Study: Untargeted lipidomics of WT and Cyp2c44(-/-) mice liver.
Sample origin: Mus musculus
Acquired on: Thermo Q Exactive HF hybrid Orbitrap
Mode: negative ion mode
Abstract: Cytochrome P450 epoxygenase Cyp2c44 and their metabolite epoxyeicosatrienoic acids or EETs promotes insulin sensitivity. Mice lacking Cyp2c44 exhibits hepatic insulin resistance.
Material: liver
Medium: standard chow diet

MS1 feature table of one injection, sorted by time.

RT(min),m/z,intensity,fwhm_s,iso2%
7.85,817.5039,1.1e6,6,-
7.85,563.5046,8.6e5,14,-
7.85,864.5408,8.3e5,7,-
7.85,523.4737,6.6e5,6,-
7.85,638.4402,6.3e5,5,-
7.85,633.4075,3.9e5,5,-
7.85,636.4594,3.3e5,6,-
7.85,493.3725,1.7e5,10,-
7.85,612.4670,1.5e5,6,-
7.85,964.6489,1.1e5,5,-
7.87,577.4500,6.6e5,8,-
7.87,840.5422,5.5e5,6,-
7.87,610.4460,5.5e5,5,-
7.87,887.5056,4.8e5,5,-
7.87,411.3850,4.6e5,8,-
7.87,204.8806,3.3e5,5,-
7.87,758.5325,2.8e5,6,-
7.87,582.5183,2.4e5,7,-
7.87,204.8868,2.1e5,5,-
7.87,890.5125,1.8e5,6,-
7.87,890.5601,1.6e5,5,-
7.87,660.4242,1.1e5,5,-
7.88,617.4210,1.3e6,5,-
7.88,804.4830,8.7e5,6,-
7.88,772.5152,8.2e5,7,-
7.88,860.5466,7.4e5,6,-
7.88,607.3924,6.2e5,7,-
7.88,634.4104,3.6e5,6,-
7.88,629.4206,2.7e5,5,-
7.88,852.4811,2.6e5,6,-
7.88,589.5209,2.0e5,5,-
7.88,241.1448,1.2e5,18,-
7.90,917.5391,1.3e6,5,-
7.90,782.5348,1.1e6,9,-
7.90,600.4665,3.9e5,6,-
7.90,766.5029,1.9e5,5,-
7.90,727.5163,1.6e5,7,-
7.90,300.9673,1.5e5,9,-
7.90,253.2175,1.3e5,35,-
7.90,764.5236,1.3e5,17,-
7.90,1377.9978,1.1e5,7,-
7.92,790.5026,6.5e5,5,-
7.92,538.4035,2.3e5,5,-
7.92,649.5778,2.2e5,23,-
7.92,578.4531,1.4e5,6,-
7.95,579.5358,1.3e6,5,-
7.95,754.5040,7.4e5,5,-
7.95,776.4884,7.1e5,5,-
7.95,215.0101,6.5e5,61,-
7.95,908.5823,5.8e5,3,-
7.95,595.5310,5.0e5,6,-
7.95,505.4634,3.6e5,6,-
7.95,813.5150,3.3e5,12,-
7.95,888.5326,3.2e5,3,-
7.95,802.5042,3.0e5,5,-
7.95,695.5106,3.0e5,6,-
7.95,669.4951,2.6e5,4,-
7.95,304.2370,1.3e5,33,-
7.95,200.1195,1.0e5,25,-
7.96,607.4218,6.5e5,4,-
7.96,662.4642,5.5e5,3,-
7.96,732.4619,2.8e5,7,-
7.96,717.4745,2.4e5,4,-
7.96,609.5462,2.0e5,14,-
7.96,764.4883,2.0e5,9,-
7.98,916.5322,8.2e5,6,-
7.98,745.5036,7.5e5,6,-
7.98,838.5180,6.1e5,9,45
7.98,212.1372,5.4e5,6,-
7.98,814.5194,4.1e5,7,-
7.98,892.5307,3.8e5,4,-
7.98,522.3937,3.6e5,6,-
7.98,212.1438,3.5e5,6,-
7.98,206.1372,2.8e5,4,-
7.98,212.3880,2.7e5,6,-
7.98,842.4326,2.7e5,8,-
7.98,1538.0243,1.9e5,4,-
7.98,212.3945,1.7e5,10,-
7.98,1410.9712,1.3e5,4,-
8.00,820.5685,2.4e5,6,-
8.00,714.5089,1.8e5,6,-
8.00,847.5472,1.5e5,5,-
8.02,604.4616,1.2e6,7,-
8.02,869.5210,1.0e6,6,-
8.02,647.4524,7.5e5,6,-
8.02,679.5144,1.5e5,8,-
8.04,942.5488,1.1e6,5,-
8.04,218.6410,8.0e5,5,-
8.04,864.5346,7.2e5,5,-
8.04,710.4765,6.3e5,6,-
8.04,218.6478,5.3e5,5,-
8.04,218.8917,4.1e5,5,-
8.04,1599.0665,3.6e5,4,-
8.04,575.4319,3.6e5,5,-
8.04,581.5516,2.0e5,9,-
8.04,593.5513,1.4e5,15,-
8.06,870.5865,4.7e5,6,-
8.06,591.5356,3.8e5,8,-
8.06,649.6123,1.9e5,10,-
8.08,1590.0554,1.1e6,5,-
8.08,812.5485,9.3e5,7,20
8.08,630.4773,4.8e5,5,-
8.08,697.4545,4.1e5,6,-
8.08,499.3799,2.8e5,6,-
8.08,220.3804,2.5e5,5,-
8.08,707.6194,1.6e5,15,-
8.08,713.4489,1.6e5,13,-
8.08,735.6517,1.3e5,16,-
8.08,693.4531,1.2e5,10,-
8.08,891.5550,1.2e5,8,-
8.08,705.6035,1.1e5,26,-
8.08,779.6779,1.0e5,8,-
8.10,551.5051,1.3e6,5,-
8.10,635.5621,1.1e6,7,-
8.10,523.5101,8.9e5,5,-
8.10,797.5358,7.8e5,6,-
8.10,1564.0388,7.8e5,6,101
8.10,605.5514,6.1e5,13,-
8.10,845.5177,5.4e5,8,-
8.10,828.4801,4.6e5,7,-
8.10,621.4374,3.1e5,6,-
8.10,563.5047,2.9e5,6,-
8.10,593.5156,2.3e5,7,-
8.10,636.4570,2.1e5,5,-
8.10,727.4649,1.9e5,7,-
8.10,819.5612,1.4e5,6,-
8.10,705.6401,1.3e5,14,-
8.10,703.6248,1.3e5,19,-
8.10,890.5547,1.3e5,6,-
8.10,665.6074,1.3e5,9,-
8.10,559.4721,1.2e5,8,-
8.10,675.5930,1.1e5,9,-
8.10,777.6614,1.0e5,21,-
8.12,794.5057,1.3e6,5,-
8.12,1586.0453,8.4e5,5,-
8.12,201.6255,6.7e5,5,-
8.12,830.5335,5.7e5,8,-
8.12,201.6316,5.1e5,4,-
8.12,1595.0160,5.0e5,8,-
8.12,855.5022,4.1e5,5,-
8.12,343.2282,3.9e5,5,-
8.12,721.6351,3.6e5,6,-
8.12,1549.0116,3.5e5,5,-
8.12,772.4903,3.4e5,5,-
8.12,591.4668,3.1e5,5,-
8.12,808.5446,2.7e5,7,-
8.12,749.6290,1.9e5,10,-
8.12,647.5984,1.9e5,11,-
8.12,1589.0562,1.9e5,4,-
8.12,722.4793,1.8e5,9,-
8.12,271.2280,1.5e5,34,-
8.12,871.5287,1.5e5,10,-
8.12,824.6652,1.4e5,16,-
8.12,694.6066,1.2e5,17,-
8.12,733.6362,1.2e5,30,-
8.13,1592.0706,1.3e6,5,-
8.13,782.5361,5.4e5,5,-
8.13,918.5464,4.7e5,7,-
8.13,840.5315,4.1e5,4,-
8.13,748.4912,4.0e5,3,-
8.13,834.5664,1.9e5,8,-
8.13,614.4821,1.9e5,7,-
8.15,607.5675,8.6e5,4,-
8.15,1543.0583,7.3e5,9,-
8.15,212.6411,5.2e5,4,-
8.15,212.6476,3.3e5,4,-
8.15,212.8919,2.7e5,4,-
8.15,617.5511,2.5e5,7,-
8.15,895.5352,1.8e5,8,-
8.15,926.5925,1.7e5,7,-
8.17,1556.0917,8.0e5,5,47
8.17,425.4006,5.1e5,9,-
8.17,200.1373,3.7e5,5,-
8.17,200.1433,2.6e5,5,-
8.17,868.5282,2.2e5,3,-
8.17,765.5246,2.1e5,8,-
8.17,794.9483,1.9e5,6,-
8.17,200.3882,1.8e5,5,-
8.17,669.4519,1.6e5,7,-
8.17,806.2040,1.6e5,7,-
8.17,888.5755,1.3e5,5,-
8.17,200.3940,1.2e5,6,-
8.19,206.1372,5.6e5,5,-
8.19,814.5211,5.0e5,5,-
8.19,206.1434,3.8e5,5,-
8.19,892.5323,3.0e5,10,-
8.19,206.3880,2.8e5,5,-
8.19,535.5102,2.7e5,7,-
8.19,721.4835,1.9e5,8,-
8.19,206.3941,1.8e5,6,-
8.19,697.4814,1.7e5,4,-
8.19,740.5234,1.2e5,7,-
8.21,768.5184,1.3e6,5,-
8.21,766.5037,1.1e6,5,-
8.21,214.3806,8.4e5,6,-
8.21,602.4828,7.2e5,5,-
8.21,794.5340,7.1e5,5,-
8.21,1516.0371,6.6e5,5,-
8.21,214.3872,6.4e5,6,-
8.21,695.4670,5.3e5,6,-
